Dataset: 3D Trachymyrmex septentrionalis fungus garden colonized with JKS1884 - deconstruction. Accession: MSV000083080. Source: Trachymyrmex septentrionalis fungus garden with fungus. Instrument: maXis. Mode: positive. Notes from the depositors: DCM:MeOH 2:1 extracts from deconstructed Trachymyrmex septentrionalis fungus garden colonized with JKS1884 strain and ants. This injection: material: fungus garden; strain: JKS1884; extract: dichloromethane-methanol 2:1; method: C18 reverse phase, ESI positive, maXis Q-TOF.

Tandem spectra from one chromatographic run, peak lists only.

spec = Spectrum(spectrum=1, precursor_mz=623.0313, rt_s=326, mz=np.array([540.0061,623.0322,477.9896,558.0160,475.9921,393.9696,455.9872,413.9754,331.9531,415.9718,541.0078,351.9599,289.9427,457.9843]), intensity=np.array([100,96,44,32,25,24,23,16,15,15,12,9,8,6]))

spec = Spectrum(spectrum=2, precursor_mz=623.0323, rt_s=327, mz=np.array([540.0062,623.0325,477.9887,558.0166,475.9938,393.9706,455.9886,415.9730,413.9767,331.9532,541.0095,351.9596,289.9448,353.9561]), intensity=np.array([100,89,37,36,26,24,19,15,15,12,11,8,7,6]))

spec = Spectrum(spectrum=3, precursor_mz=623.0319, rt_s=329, mz=np.array([623.0320,540.0060,477.9877,558.0167,393.9706,475.9935,455.9891,415.9730,413.9756,541.0085,331.9530,351.9589,457.9828,289.9421]), intensity=np.array([100,94,38,35,22,22,17,14,12,11,10,10,7,7]))

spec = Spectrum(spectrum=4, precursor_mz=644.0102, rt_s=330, mz=np.array([318.2980,335.2227,300.2885,282.2777,283.2810,644.0035,319.3025,301.2970,111.0814,121.0561,141.0940,191.1012,270.2798,333.2036]), intensity=np.array([100,39,25,19,10,10,9,5,4,4,3,3,3,3]))

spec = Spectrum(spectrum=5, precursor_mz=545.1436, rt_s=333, mz=np.array([473.1240,501.1183,545.1412,474.1261,455.1125,502.1229,483.1179,543.1273,401.0996,455.0683,529.1224,441.0946,441.0580,395.0930]), intensity=np.array([100,90,75,39,27,21,16,16,13,13,12,11,10,9]))

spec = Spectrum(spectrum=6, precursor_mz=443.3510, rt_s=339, mz=np.array([399.3280,175.1121,443.3481,191.1066,287.1995,381.3128,147.1163,109.1054,107.0864,121.1022,145.1030,199.1483,285.1880,400.3289]), intensity=np.array([100,98,91,84,65,59,58,55,51,50,50,49,49,44]))

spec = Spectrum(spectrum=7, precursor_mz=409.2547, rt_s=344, mz=np.array([169.0473,280.1647,225.1094,183.0657,209.1151,321.1747,156.0399,211.0908,113.0199,397.2198,361.2033,153.0546,239.1266,209.1376]), intensity=np.array([100,87,46,24,15,11,10,10,9,9,9,8,8,7]))

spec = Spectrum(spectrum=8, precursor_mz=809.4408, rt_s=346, mz=np.array([356.1801,257.1138,441.2318,357.1832,258.1163,369.2156,442.2347,284.1614,370.1964,328.1837,128.0696,342.1970,321.1644,266.1531]), intensity=np.array([100,86,57,21,17,14,11,10,9,9,8,8,6,6]))

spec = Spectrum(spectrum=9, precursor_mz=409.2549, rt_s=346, mz=np.array([321.1667,169.0468,322.1703,280.1700,409.2575,397.2240,180.1361,247.1306,153.0534,183.0691,281.1311,157.0998,225.1084,156.0392]), intensity=np.array([100,22,17,7,5,3,3,3,3,3,3,3,3,3]))

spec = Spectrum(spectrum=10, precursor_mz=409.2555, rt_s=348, mz=np.array([281.1363,169.0469,282.1395,225.1088,321.1632,280.1639,269.1356,409.2581,223.1255,211.0934,163.1117,239.1254,226.1210,177.1274]), intensity=np.array([100,20,13,8,8,5,5,5,5,4,3,3,3,2]))

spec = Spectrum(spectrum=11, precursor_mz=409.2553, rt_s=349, mz=np.array([321.1645,281.1342,322.1695,282.1352,279.1512,143.0782,235.1502,255.1106,293.1693,169.0471,172.1243,347.2180,407.2874,145.0986]), intensity=np.array([100,28,16,7,3,3,3,3,3,3,3,3,3,3]))

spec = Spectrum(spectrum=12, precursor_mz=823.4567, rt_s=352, mz=np.array([271.1280,370.1970,455.2500,371.2036,284.1603,369.2124,272.1324,456.2504,342.2039,257.1143,266.1465,142.0828,356.1796,372.2033]), intensity=np.array([100,92,49,21,19,16,16,11,11,9,7,7,6,4]))
